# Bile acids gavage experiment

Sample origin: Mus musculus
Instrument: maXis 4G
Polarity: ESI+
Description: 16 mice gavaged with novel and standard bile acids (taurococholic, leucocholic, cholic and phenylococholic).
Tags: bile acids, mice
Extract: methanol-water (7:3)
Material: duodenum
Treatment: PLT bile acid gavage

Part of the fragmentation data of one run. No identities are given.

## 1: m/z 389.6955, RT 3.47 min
(84.0514 11)
(84.0852 10)
(86.1014 17)
(102.0577 9)
(103.0598 15)
(110.0748 50)
(120.0844 100)
(121.0844 12)
(129.1054 27)
(130.0903 10)
(136.0786 14)
(143.1174 9)
(147.1153 20)
(156.0778 8)
(157.1359 9)
(159.0924 17)
(166.0603 8)
(173.1286 11)
(175.1237 16)
(183.1146 19)
(185.0934 13)
(185.1312 9)
(201.1233 17)
(215.1375 9)
(225.0958 11)
(233.1298 10)
(235.1196 31)
(255.1462 9)

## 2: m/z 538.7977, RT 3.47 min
(110.0758 33)
(120.0832 52)
(129.1070 41)
(147.1137 25)
(159.0933 34)
(173.1286 28)
(183.1506 28)
(185.1646 100)
(187.1080 54)
(197.1304 32)
(200.1420 25)
(201.1228 47)
(211.1451 36)
(213.1587 85)
(215.1399 76)
(216.0988 27)
(219.0794 25)
(227.1042 44)
(229.1214 31)
(229.1541 36)
(243.1352 48)
(244.1294 25)
(244.1660 24)
(249.1240 25)
(254.1477 26)
(277.1172 29)
(425.2361 25)
(525.2668 39)

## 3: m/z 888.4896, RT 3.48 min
(159.0946 2)
(197.1301 2)
(211.1463 2)
(215.1401 3)
(229.1537 3)
(244.1329 2)
(245.1129 2)
(342.1972 2)
(368.1898 2)
(386.2039 2)
(390.2131 17)
(391.2205 3)
(400.2174 5)
(499.2792 5)
(500.2957 2)
(560.3113 3)
(572.2744 2)
(586.2925 2)
(647.3551 4)
(648.3510 2)
(658.3776 2)
(667.3447 2)
(685.3779 3)
(686.3737 2)
(742.3929 2)
(885.3950 2)
(886.4761 2)
(888.4942 100)

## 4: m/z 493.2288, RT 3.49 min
(86.1007 32)
(110.0744 73)
(120.0848 44)
(129.1061 39)
(136.0777 38)
(156.0791 100)
(157.1362 28)
(159.0929 24)
(173.1299 25)
(185.1308 26)
(197.1292 36)
(199.1085 20)
(199.1830 22)
(201.1258 35)
(215.1405 57)
(217.1357 36)
(227.0994 29)
(231.1716 33)
(243.1082 47)
(245.1281 25)
(249.1596 32)
(257.1375 28)
(260.1950 24)
(263.1362 33)
(277.1516 23)
(371.1625 33)
(382.1841 23)
(486.2953 50)

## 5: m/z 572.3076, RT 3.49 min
(86.1036 14)
(129.1055 14)
(147.1143 26)
(158.1034 12)
(186.0891 15)
(200.1410 13)
(201.1247 19)
(203.1217 78)
(211.1478 11)
(213.1594 29)
(215.1406 27)
(228.1342 11)
(229.1182 18)
(229.1547 100)
(230.1584 13)
(231.1171 22)
(242.1511 41)
(243.1340 15)
(245.1135 45)
(260.1593 14)
(260.1964 17)
(284.1979 12)
(288.1401 15)
(340.1894 11)
(343.1986 45)
(358.1954 61)
(457.2528 11)
(470.3359 19)

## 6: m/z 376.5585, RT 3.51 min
(84.0869 9)
(86.1007 12)
(110.0750 25)
(116.0754 10)
(120.0836 100)
(121.0864 10)
(129.1059 35)
(130.0667 15)
(130.0914 11)
(136.0803 13)
(157.0993 23)
(159.0950 13)
(173.1300 24)
(175.1197 14)
(185.0928 50)
(197.1039 10)
(199.1100 10)
(199.1813 16)
(201.1253 30)
(209.1003 13)
(215.1380 16)
(219.1496 32)
(235.1196 15)
(243.1354 17)
(253.1650 10)
(255.1436 19)
(272.1709 10)
(306.1675 9)

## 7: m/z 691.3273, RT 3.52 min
(120.0844 5)
(126.0578 6)
(129.1061 10)
(136.0782 31)
(173.1278 5)
(183.1494 5)
(187.1064 5)
(201.1217 7)
(203.0658 5)
(211.1379 4)
(213.0873 5)
(215.1415 10)
(229.1196 9)
(229.1555 45)
(230.1572 7)
(233.1268 4)
(261.1238 7)
(279.1352 4)
(300.1172 8)
(320.1283 6)
(326.2061 100)
(327.2093 25)
(366.1291 15)
(367.1308 6)
(404.1442 5)
(435.1860 4)
(463.1834 11)
(689.3536 6)

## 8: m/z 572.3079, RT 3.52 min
(86.1013 39)
(136.0784 28)
(171.1521 96)
(186.0911 28)
(187.0719 40)
(199.1444 68)
(199.1808 41)
(200.1418 58)
(201.1245 37)
(203.1224 100)
(213.1579 47)
(215.1390 91)
(217.1199 28)
(217.1381 34)
(227.1788 26)
(228.1351 59)
(229.1192 30)
(229.1538 90)
(243.1326 95)
(245.1211 31)
(286.1376 29)
(291.1649 39)
(300.1542 35)
(314.1722 41)
(342.1779 50)
(343.1959 53)
(358.1975 31)
(374.1755 69)

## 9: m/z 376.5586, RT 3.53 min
(84.0497 16)
(86.1014 22)
(103.0615 16)
(110.0744 14)
(115.0891 27)
(116.0740 23)
(120.0842 100)
(129.1061 34)
(136.0811 14)
(143.1209 17)
(156.0774 22)
(157.0970 32)
(158.0999 12)
(167.0840 30)
(173.1322 29)
(175.1224 21)
(176.1200 11)
(185.0923 37)
(201.1230 22)
(209.1019 20)
(212.1379 20)
(213.1246 12)
(215.1416 14)
(219.1517 24)
(255.1437 29)
(256.1518 12)
(272.1737 22)
(329.1926 14)

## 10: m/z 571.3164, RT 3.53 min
(86.1018 19)
(120.0838 25)
(129.1037 30)
(171.1508 100)
(173.1283 17)
(185.1314 19)
(187.0718 21)
(187.1102 22)
(199.1460 71)
(200.1416 28)
(201.1237 32)
(203.1219 43)
(215.1038 18)
(215.1386 35)
(228.1346 35)
(229.1548 76)
(230.1566 22)
(231.1180 25)
(243.1331 24)
(245.1206 17)
(283.1408 20)
(291.1640 21)
(314.1695 36)
(343.1976 21)
(385.2022 20)
(399.2263 20)
(558.3228 19)
(571.3115 23)

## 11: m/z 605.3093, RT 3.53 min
(86.1024 51)
(120.0826 26)
(129.1049 37)
(131.0836 31)
(132.1066 22)
(143.1201 22)
(157.1360 21)
(159.0791 83)
(173.1301 41)
(175.0702 31)
(183.1119 38)
(185.0924 21)
(185.1302 24)
(201.1240 100)
(203.0667 50)
(215.1388 21)
(217.0813 22)
(227.1414 27)
(229.1157 37)
(229.1533 52)
(231.1118 26)
(244.1673 26)
(247.1284 38)
(272.1611 91)
(298.1394 36)
(316.1503 31)
(334.1616 25)
(359.1924 26)

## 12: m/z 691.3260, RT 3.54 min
(110.0741 9)
(129.1053 16)
(136.0792 26)
(159.0945 12)
(169.0988 9)
(171.1144 10)
(187.1077 8)
(197.1290 7)
(200.1393 10)
(203.1045 9)
(207.1168 7)
(213.0847 7)
(215.1393 12)
(217.1186 9)
(227.0996 7)
(229.1206 12)
(229.1559 45)
(230.1566 9)
(243.1298 10)
(261.1212 12)
(263.1386 11)
(284.1441 7)
(300.1581 7)
(326.1742 7)
(326.2057 100)
(327.2125 13)
(366.1255 9)
(404.1403 7)

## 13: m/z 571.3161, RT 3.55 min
(120.0821 30)
(129.1059 23)
(136.0785 20)
(147.0791 21)
(171.1157 30)
(171.1502 100)
(183.1485 19)
(185.1652 28)
(187.0730 23)
(199.1458 65)
(199.1816 23)
(201.1238 38)
(203.1211 28)
(213.1225 21)
(215.1046 32)
(215.1407 44)
(228.1326 20)
(229.1197 20)
(229.1564 75)
(242.1525 25)
(244.1331 21)
(277.1166 23)
(286.1384 19)
(300.1573 37)
(314.1682 47)
(343.1945 19)
(358.1925 22)
(415.2491 29)

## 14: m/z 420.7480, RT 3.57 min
(84.0512 10)
(101.0758 13)
(110.0748 8)
(112.0882 7)
(118.0889 9)
(120.0830 18)
(129.1046 14)
(145.1003 11)
(147.1184 8)
(156.0797 11)
(157.1094 11)
(183.1487 17)
(185.1282 10)
(187.1081 25)
(198.0796 9)
(201.1211 10)
(211.1455 13)
(215.1063 8)
(215.1380 11)
(225.1725 16)
(233.1137 27)
(235.1144 8)
(242.1980 16)
(243.1361 10)
(253.1636 12)
(270.1060 10)
(270.1917 100)
(271.1963 15)

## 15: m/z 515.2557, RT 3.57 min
(120.0838 23)
(143.1208 24)
(155.0855 9)
(157.1362 9)
(159.0922 9)
(171.1150 13)
(185.1276 10)
(187.1075 8)
(191.1193 8)
(199.1821 11)
(201.1234 10)
(206.0991 19)
(215.1399 13)
(228.1348 30)
(229.1526 21)
(245.1100 12)
(248.1607 8)
(251.1208 100)
(252.1229 15)
(263.1383 12)
(271.1406 8)
(279.1141 28)
(286.1407 9)
(288.1899 10)
(428.2536 8)
(442.2726 20)
(446.2584 42)
(447.2610 9)

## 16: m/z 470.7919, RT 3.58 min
(86.1014 17)
(102.0602 8)
(120.0820 9)
(129.1067 15)
(143.1201 10)
(183.1512 20)
(185.1299 10)
(185.1638 14)
(187.1073 12)
(197.1297 9)
(199.1813 14)
(201.1248 18)
(211.1452 10)
(214.1542 9)
(215.1394 100)
(216.1423 13)
(227.1026 8)
(228.1351 10)
(229.1178 22)
(229.1552 43)
(232.1380 8)
(242.1507 39)
(243.1343 38)
(245.1837 10)
(247.1106 8)
(358.1904 9)
(428.2594 25)
(429.2667 9)

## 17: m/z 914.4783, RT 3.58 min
(120.0815 14)
(143.1205 8)
(155.0793 9)
(215.1417 19)
(229.1520 17)
(244.1260 12)
(272.1663 8)
(314.1842 8)
(383.1987 8)
(415.2133 55)
(416.2160 17)
(438.2487 10)
(455.2603 9)
(459.2100 8)
(471.2298 9)
(472.2727 14)
(482.2545 17)
(500.2703 19)
(530.2576 19)
(616.2982 8)
(696.3790 15)
(701.3676 8)
(797.4444 10)
(825.4429 10)
(911.4955 13)
(912.4368 12)
(912.5271 9)
(914.4828 100)

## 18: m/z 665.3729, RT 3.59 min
(120.0715 15)
(129.1057 8)
(199.1479 8)
(201.1244 64)
(202.1264 9)
(215.1373 18)
(219.1340 66)
(229.1195 100)
(229.1534 12)
(230.1183 15)
(242.1886 9)
(247.1135 8)
(258.1415 11)
(330.1670 20)
(331.1642 9)
(387.1854 21)
(452.2818 8)
(458.2657 15)
(486.2533 37)
(556.3156 10)
(599.3403 16)
(600.3412 8)
(603.3165 25)
(605.8491 12)
(606.3448 14)
(656.8802 10)
(663.3213 13)
(665.3757 23)

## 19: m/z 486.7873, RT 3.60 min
(86.1016 22)
(120.0852 13)
(129.1059 32)
(130.0882 21)
(140.0744 17)
(147.1159 22)
(157.1346 14)
(159.1126 12)
(171.1144 15)
(184.1084 15)
(185.0910 28)
(185.1274 18)
(185.1661 13)
(187.1077 17)
(201.0867 25)
(202.1159 13)
(212.1037 12)
(213.0895 19)
(215.1387 100)
(216.1431 16)
(229.1544 69)
(230.1156 19)
(243.1334 16)
(246.1796 30)
(314.1700 48)
(359.2644 18)
(458.2975 13)
(477.7854 14)

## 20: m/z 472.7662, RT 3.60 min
(86.1022 23)
(101.0763 14)
(120.0860 24)
(129.1057 16)
(143.1179 13)
(171.1146 14)
(175.1211 23)
(183.1502 25)
(185.1655 20)
(187.1467 13)
(197.1280 22)
(201.1251 28)
(211.1458 16)
(213.1614 16)
(214.1562 18)
(215.1390 80)
(229.1199 14)
(229.1550 81)
(230.1565 13)
(231.1155 15)
(231.1701 16)
(242.1499 68)
(243.1334 63)
(259.1768 18)
(299.1709 13)
(370.2096 16)
(428.2597 100)
(429.2626 18)

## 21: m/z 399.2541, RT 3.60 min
(86.1005 55)
(103.0584 19)
(110.0752 45)
(120.0844 84)
(129.1062 25)
(130.0568 26)
(143.1211 100)
(147.0800 20)
(155.0832 32)
(157.0969 33)
(159.0935 19)
(167.0840 60)
(171.1131 23)
(173.1276 43)
(175.1179 18)
(183.1489 27)
(184.1108 23)
(185.0926 33)
(186.1250 17)
(200.1392 21)
(201.1248 33)
(212.1031 75)
(212.1391 18)
(214.1193 22)
(229.1552 80)
(230.1542 18)
(255.1467 31)
(272.1704 28)

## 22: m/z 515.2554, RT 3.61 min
(86.1026 23)
(104.0580 33)
(120.0839 45)
(129.1044 16)
(143.1212 18)
(159.0922 22)
(171.1148 16)
(173.1278 22)
(185.1292 18)
(187.1077 18)
(187.1458 29)
(201.1226 27)
(206.1005 33)
(213.1594 17)
(215.1395 52)
(217.1241 17)
(219.0822 17)
(227.1797 15)
(228.1327 17)
(229.1172 18)
(229.1551 23)
(247.1130 37)
(251.1197 100)
(252.1214 21)
(263.1354 28)
(279.1137 35)
(442.2754 24)
(446.2600 56)

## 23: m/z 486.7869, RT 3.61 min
(86.1012 54)
(120.0841 22)
(129.1055 48)
(130.0904 33)
(140.0728 39)
(147.1155 69)
(157.0993 22)
(157.1362 22)
(159.1153 43)
(173.1306 23)
(184.1082 31)
(185.0945 48)
(185.1305 53)
(187.1068 23)
(199.1780 22)
(201.0894 45)
(201.1246 35)
(202.1179 27)
(215.1397 100)
(227.1746 32)
(229.1536 47)
(230.1121 22)
(238.1194 22)
(246.1823 72)
(266.1140 24)
(314.1700 71)
(359.2664 26)
(397.2112 29)

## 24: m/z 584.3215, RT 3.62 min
(120.0825 6)
(126.0568 5)
(129.1045 10)
(147.1141 5)
(173.1292 5)
(183.1510 79)
(184.1536 11)
(199.1473 6)
(199.1786 6)
(201.1259 9)
(203.1036 5)
(211.1446 62)
(212.1480 13)
(226.1172 5)
(227.1040 5)
(228.1372 7)
(229.1554 13)
(244.1298 8)
(245.1123 6)
(263.1380 5)
(308.1993 7)
(357.2129 7)
(424.2145 11)
(479.2563 100)
(479.7560 68)
(480.2567 20)
(480.7676 5)
(481.2539 8)

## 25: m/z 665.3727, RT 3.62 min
(120.0863 10)
(129.1043 11)
(147.0771 11)
(173.1299 22)
(201.1264 46)
(202.1278 13)
(215.1382 13)
(217.1151 13)
(219.1321 45)
(229.1178 100)
(229.1538 24)
(230.1222 16)
(244.1310 19)
(245.1182 11)
(247.1087 10)
(263.1354 13)
(330.1635 21)
(387.1928 11)
(458.2585 15)
(486.2573 31)
(487.2557 10)
(513.2801 13)
(520.2764 24)
(551.3504 13)
(599.3386 15)
(603.3154 16)
(663.3456 22)
(665.3701 25)

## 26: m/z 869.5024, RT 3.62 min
(228.1354 10)
(229.1603 10)
(272.1613 29)
(285.1618 10)
(313.2250 10)
(371.2236 17)
(398.1632 11)
(467.2592 25)
(468.2617 9)
(481.2739 10)
(485.2713 27)
(497.2387 12)
(553.2625 11)
(553.3370 14)
(554.3255 10)
(570.2851 19)
(570.3558 29)
(571.2864 12)
(571.3574 12)
(580.3434 59)
(581.3481 29)
(598.3564 96)
(599.3564 32)
(628.3282 19)
(666.3508 17)
(683.3716 52)
(684.3738 16)
(869.5096 100)

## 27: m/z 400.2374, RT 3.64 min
(86.1020 19)
(110.0755 13)
(120.0844 100)
(121.0888 10)
(129.1056 11)
(130.0871 7)
(143.1202 76)
(157.0992 20)
(158.0988 7)
(159.0953 8)
(167.0844 14)
(170.0614 7)
(171.1138 26)
(173.1313 28)
(175.1207 9)
(185.0931 36)
(186.0938 7)
(197.1044 7)
(201.1251 19)
(212.1034 11)
(212.1422 9)
(214.1231 7)
(229.1532 10)
(245.1268 11)
(255.1488 11)
(272.1686 19)
(280.1641 9)
(298.1738 7)

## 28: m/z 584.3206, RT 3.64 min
(120.0854 8)
(129.1043 12)
(147.1150 7)
(183.1500 100)
(184.1498 9)
(187.1461 9)
(201.1250 9)
(204.1321 6)
(211.1443 54)
(212.1451 9)
(213.1579 7)
(227.1767 14)
(229.1200 7)
(229.1546 37)
(243.1128 9)
(245.1133 7)
(247.1250 7)
(272.1607 7)
(286.1748 51)
(300.1913 7)
(308.1962 11)
(424.2167 11)
(479.2550 75)
(479.7570 44)
(480.2618 15)
(581.3227 10)
(582.3188 7)
(584.3266 9)

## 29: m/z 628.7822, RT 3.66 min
(86.1015 5)
(105.0709 18)
(129.1079 4)
(136.0790 6)
(147.1156 15)
(156.0810 4)
(181.0618 13)
(187.1055 9)
(187.1476 12)
(188.1046 11)
(197.1280 6)
(199.0728 13)
(201.1217 4)
(215.1389 9)
(216.0985 100)
(217.1021 9)
(229.1577 9)
(244.1262 4)
(245.1208 7)
(258.1072 5)
(278.1518 15)
(328.1148 10)
(345.1400 20)
(522.2723 44)
(523.2747 11)
(524.2780 6)
(606.2456 5)
(628.7877 12)

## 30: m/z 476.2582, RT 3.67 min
(110.0758 100)
(118.0888 29)
(120.0855 52)
(129.1063 50)
(131.0855 15)
(136.0787 22)
(156.0777 15)
(173.1309 44)
(177.0882 15)
(183.1140 93)
(187.1445 48)
(197.1320 18)
(201.1230 50)
(211.1439 20)
(215.1387 74)
(217.1338 34)
(226.1177 15)
(227.1015 20)
(228.1351 16)
(229.1176 40)
(229.1539 19)
(235.1177 25)
(243.1302 24)
(244.1336 16)
(245.1303 23)
(263.1393 37)
(382.1895 16)
(391.1973 15)

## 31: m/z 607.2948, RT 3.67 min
(110.0727 23)
(120.0859 16)
(136.0792 18)
(159.0819 16)
(173.1289 17)
(187.1073 13)
(197.1306 28)
(200.1370 13)
(201.1219 24)
(211.1428 14)
(215.1389 23)
(217.1237 18)
(217.1370 17)
(229.1154 18)
(229.1522 20)
(235.1193 36)
(237.1234 100)
(244.1338 15)
(246.1161 13)
(263.1380 14)
(265.1166 75)
(266.1258 14)
(407.2580 16)
(510.3231 30)
(520.3435 25)
(587.3221 24)
(588.3125 14)
(605.3358 21)

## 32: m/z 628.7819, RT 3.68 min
(105.0699 17)
(147.1148 13)
(181.0621 15)
(187.1463 6)
(188.1034 11)
(199.0729 19)
(215.1398 7)
(216.0985 100)
(217.1046 10)
(228.1378 6)
(229.1192 9)
(229.1520 7)
(237.1223 8)
(244.1281 6)
(245.1287 12)
(247.1109 6)
(265.1140 6)
(278.1537 15)
(327.2049 6)
(328.1139 11)
(345.1401 22)
(346.1385 7)
(442.1574 6)
(459.1837 8)
(522.2714 59)
(523.2710 23)
(606.2481 6)
(628.7797 10)

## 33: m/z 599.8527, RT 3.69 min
(86.1026 22)
(120.0847 52)
(143.1214 25)
(171.1150 34)
(173.1309 13)
(183.1515 18)
(185.1658 27)
(187.0733 20)
(201.1246 23)
(203.1039 13)
(213.1209 13)
(213.1542 17)
(215.1381 24)
(217.1190 16)
(227.1758 18)
(229.1189 33)
(229.1561 63)
(245.0820 13)
(245.1239 17)
(318.1819 17)
(357.1740 15)
(360.1891 14)
(371.2314 15)
(373.2083 17)
(379.2225 22)
(441.2684 22)
(441.7653 13)
(599.8553 100)

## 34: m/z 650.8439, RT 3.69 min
(129.1059 16)
(143.1208 55)
(159.0901 21)
(171.1149 37)
(175.1173 17)
(185.1280 17)
(187.1446 16)
(201.1248 34)
(203.1030 30)
(213.0894 17)
(215.1386 37)
(229.1542 35)
(232.1420 28)
(243.1360 23)
(245.1148 22)
(248.1568 17)
(263.1389 18)
(270.1793 28)
(279.0960 47)
(314.1690 15)
(345.2206 19)
(357.2122 16)
(359.1148 22)
(373.2369 18)
(392.1826 37)
(463.2166 21)
(488.1588 23)
(650.8495 100)

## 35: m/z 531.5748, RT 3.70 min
(86.1015 28)
(110.0752 29)
(120.0858 31)
(129.1024 30)
(136.0785 23)
(147.0776 24)
(159.0926 49)
(171.1147 26)
(173.1294 24)
(183.1523 26)
(199.1426 23)
(199.1807 27)
(201.1242 51)
(211.1444 28)
(215.1413 46)
(216.0995 56)
(227.1747 32)
(229.1543 23)
(237.1228 100)
(243.1328 33)
(263.1363 27)
(300.1558 24)
(301.1534 31)
(316.1625 27)
(318.1818 42)
(328.2215 23)
(342.2065 20)
(477.2409 19)

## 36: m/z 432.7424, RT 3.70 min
(84.0855 14)
(86.1020 41)
(110.0767 18)
(120.0843 49)
(129.1053 100)
(131.0856 37)
(143.1203 14)
(159.0790 34)
(173.1303 44)
(175.1207 13)
(201.1234 32)
(209.0922 13)
(215.1159 13)
(215.1381 15)
(216.1257 17)
(217.0849 13)
(226.1184 54)
(227.1025 19)
(232.1400 18)
(233.1634 20)
(244.1281 88)
(261.1575 17)
(302.1470 32)
(304.1651 13)
(345.2216 33)
(357.2134 18)
(373.1847 20)
(391.1951 27)

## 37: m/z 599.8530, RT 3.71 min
(120.0832 28)
(143.1202 22)
(159.0928 16)
(169.1364 27)
(171.1158 20)
(185.1654 100)
(199.1791 20)
(201.1214 37)
(212.1032 18)
(213.0871 18)
(213.1594 23)
(215.1357 18)
(229.1214 33)
(229.1552 55)
(243.1318 17)
(258.1637 43)
(263.1381 21)
(286.1528 38)
(318.1667 18)
(328.1933 18)
(341.2142 16)
(384.1508 20)
(400.2161 18)
(401.1804 72)
(441.2682 18)
(486.2715 31)
(514.2665 33)
(599.8561 90)

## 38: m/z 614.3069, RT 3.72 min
(86.1017 27)
(129.1050 25)
(175.1214 17)
(183.1503 90)
(185.1299 19)
(187.1097 23)
(201.1253 59)
(211.1445 55)
(215.1398 27)
(227.1735 19)
(229.1190 100)
(229.1578 38)
(230.1215 20)
(243.1357 16)
(244.1280 49)
(245.1288 18)
(251.1035 83)
(258.1395 22)
(279.0943 34)
(302.1502 17)
(330.1679 24)
(357.2085 30)
(369.6908 18)
(376.1527 39)
(385.2024 25)
(474.7599 17)
(486.2519 20)
(614.3058 49)

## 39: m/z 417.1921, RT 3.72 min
(86.1005 24)
(110.0750 100)
(120.0844 49)
(129.1068 19)
(136.0771 66)
(156.0780 89)
(157.1347 23)
(159.0918 24)
(166.0620 16)
(185.0946 14)
(185.1310 20)
(187.1055 16)
(187.1422 41)
(188.0748 15)
(193.0984 20)
(201.1249 19)
(207.1265 20)
(215.1387 14)
(225.0983 23)
(227.1006 18)
(235.1200 52)
(237.1235 78)
(238.1257 21)
(243.1073 47)
(255.1510 14)
(272.1746 32)
(283.1459 29)
(285.1373 14)

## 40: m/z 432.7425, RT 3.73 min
(84.0867 29)
(86.1012 24)
(110.0755 14)
(113.0746 21)
(120.0853 42)
(129.1059 100)
(131.0839 40)
(143.1194 18)
(159.0795 28)
(173.1301 63)
(201.1233 21)
(203.1377 21)
(209.0917 18)
(217.1360 16)
(226.1192 45)
(233.1669 18)
(244.1294 85)
(245.1310 15)
(254.1497 15)
(261.1557 14)
(263.1388 74)
(264.1408 12)
(302.1489 17)
(304.1666 16)
(345.2230 16)
(357.2111 17)
(373.1837 17)
(391.1971 39)

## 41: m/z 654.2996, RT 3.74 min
(120.0824 18)
(129.1072 16)
(143.1208 100)
(171.1137 85)
(173.1281 17)
(187.1095 24)
(187.1445 36)
(199.1837 15)
(201.1248 58)
(215.1382 40)
(216.0976 23)
(227.1022 15)
(229.1205 22)
(229.1534 42)
(244.1276 38)
(245.1322 19)
(263.1363 18)
(270.1805 87)
(316.1520 23)
(326.2065 28)
(341.2151 42)
(344.1837 16)
(371.2267 38)
(429.2344 27)
(454.3034 15)
(542.3127 20)
(651.3490 29)
(652.3618 16)

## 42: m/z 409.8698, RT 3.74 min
(86.1039 19)
(102.0594 13)
(110.0747 22)
(116.0746 11)
(120.0848 100)
(129.1055 20)
(130.0675 16)
(156.0790 10)
(158.0919 13)
(159.0927 67)
(175.1174 39)
(186.0963 16)
(187.0865 11)
(201.1236 13)
(213.0882 17)
(227.1129 20)
(235.1165 14)
(237.1297 11)
(243.1336 19)
(244.1352 12)
(249.1275 47)
(257.1486 12)
(265.0851 11)
(277.1176 14)
(284.1377 15)
(286.1427 12)
(304.1617 35)
(379.1686 15)

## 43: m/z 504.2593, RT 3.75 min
(86.1025 20)
(110.0752 22)
(120.0838 39)
(129.1033 18)
(132.1049 58)
(136.0768 21)
(143.1201 15)
(155.0843 29)
(167.0939 16)
(178.0626 16)
(195.0892 74)
(198.1250 13)
(201.1237 15)
(203.1390 38)
(213.1600 16)
(215.1402 29)
(217.1374 14)
(226.1176 54)
(229.1224 18)
(229.1555 100)
(242.1495 13)
(243.1332 26)
(244.1332 14)
(249.1609 24)
(263.1402 33)
(277.1520 18)
(308.1714 31)
(357.2107 69)

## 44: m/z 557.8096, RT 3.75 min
(86.1019 4)
(129.1055 4)
(147.1146 4)
(172.1161 13)
(173.0942 4)
(173.1248 4)
(185.1289 5)
(199.1464 4)
(201.0876 8)
(215.1397 22)
(217.1374 100)
(218.1383 11)
(219.1333 4)
(227.1022 5)
(227.1765 5)
(228.1344 12)
(229.1178 5)
(229.1532 7)
(245.1318 24)
(246.1346 8)
(247.1120 10)
(260.1950 8)
(272.1235 8)
(316.1664 7)
(340.1874 7)
(385.2095 4)
(486.2900 35)
(487.2917 10)

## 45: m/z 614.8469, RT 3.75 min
(120.0828 13)
(129.1079 13)
(136.0796 12)
(159.0919 17)
(185.1652 20)
(201.1236 68)
(211.1400 13)
(215.1417 23)
(217.1548 23)
(229.1188 100)
(229.1550 38)
(230.1255 18)
(243.1360 12)
(244.1288 45)
(245.0923 16)
(258.1415 19)
(262.1186 20)
(285.1525 38)
(302.1478 92)
(328.2204 13)
(329.2180 19)
(330.1591 13)
(357.2112 34)
(384.2239 33)
(385.1912 15)
(385.2208 16)
(387.1884 18)
(502.2646 20)

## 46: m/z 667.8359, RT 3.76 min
(155.0845 16)
(185.1657 7)
(186.0880 6)
(187.1440 5)
(199.1809 7)
(203.1406 13)
(205.1005 5)
(213.1206 6)
(215.1392 23)
(217.1296 5)
(226.1178 32)
(229.1175 11)
(229.1482 8)
(231.1099 5)
(244.1271 7)
(245.1313 8)
(260.1561 6)
(284.1399 6)
(329.1797 5)
(357.2117 100)
(358.1999 52)
(403.1986 28)
(404.1996 9)
(459.2377 5)
(520.2518 5)
(665.3277 9)
(666.3207 8)
(667.8400 9)

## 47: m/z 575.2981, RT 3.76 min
(86.1029 10)
(120.0831 13)
(132.1039 9)
(155.0838 14)
(157.1360 10)
(159.0927 11)
(185.0936 9)
(185.1276 10)
(201.1253 17)
(205.1009 8)
(215.1410 19)
(226.1185 20)
(227.1777 12)
(229.1184 18)
(229.1539 17)
(230.0777 15)
(231.0598 10)
(243.1292 12)
(263.1411 9)
(272.1651 11)
(302.1482 100)
(303.1491 15)
(330.1668 9)
(346.0874 16)
(357.2106 28)
(358.2129 12)
(389.1814 32)
(573.2949 10)

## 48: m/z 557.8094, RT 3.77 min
(86.1015 8)
(104.0574 5)
(129.1070 6)
(172.1175 18)
(173.0942 5)
(173.1300 5)
(183.1510 5)
(199.1438 4)
(201.0868 8)
(201.1241 5)
(215.1036 5)
(215.1389 12)
(217.1369 100)
(218.1394 12)
(219.1365 6)
(227.1017 6)
(227.1753 7)
(228.1340 10)
(229.1541 6)
(245.1309 26)
(247.1110 13)
(260.1965 7)
(272.1242 8)
(316.1669 6)
(340.1852 8)
(341.2197 5)
(486.2918 32)
(487.2959 10)

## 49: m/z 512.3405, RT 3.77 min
(86.1022 20)
(110.0760 12)
(116.0744 16)
(120.0850 15)
(129.1055 9)
(136.0777 9)
(143.1205 60)
(157.1353 15)
(171.1141 100)
(172.1179 7)
(175.1216 5)
(183.1522 7)
(185.1290 4)
(187.1106 4)
(199.1798 14)
(201.1225 13)
(211.1424 6)
(213.1635 8)
(226.1171 4)
(227.1723 6)
(229.1185 7)
(229.1536 15)
(239.1767 11)
(259.1409 5)
(284.1956 57)
(285.2021 11)
(312.1620 4)
(494.2774 4)

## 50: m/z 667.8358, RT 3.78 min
(120.0828 9)
(129.1068 10)
(132.1039 8)
(136.0782 7)
(147.0800 8)
(155.0845 8)
(173.1332 6)
(186.0911 10)
(198.1257 8)
(199.1783 6)
(201.1246 7)
(203.1393 11)
(215.1389 30)
(226.1171 23)
(229.1203 7)
(229.1549 28)
(257.1251 7)
(263.1400 12)
(284.1402 10)
(339.2016 9)
(343.1983 6)
(357.2126 100)
(358.2063 29)
(403.1978 27)
(404.1966 14)
(567.2759 9)
(665.3411 9)
(666.3321 6)

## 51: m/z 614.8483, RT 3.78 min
(120.0845 20)
(129.1068 14)
(147.0781 18)
(185.1664 25)
(199.1841 14)
(201.1244 79)
(217.1529 31)
(226.1177 14)
(229.1192 100)
(229.1544 67)
(230.1186 17)
(244.1279 22)
(258.1458 27)
(279.1347 50)
(280.1350 15)
(285.1555 48)
(286.1542 14)
(300.1804 13)
(302.1471 33)
(357.2068 15)
(369.1778 17)
(371.2253 14)
(384.2231 38)
(387.1862 13)
(458.2550 14)
(486.2520 31)
(502.2666 28)
(612.3638 12)
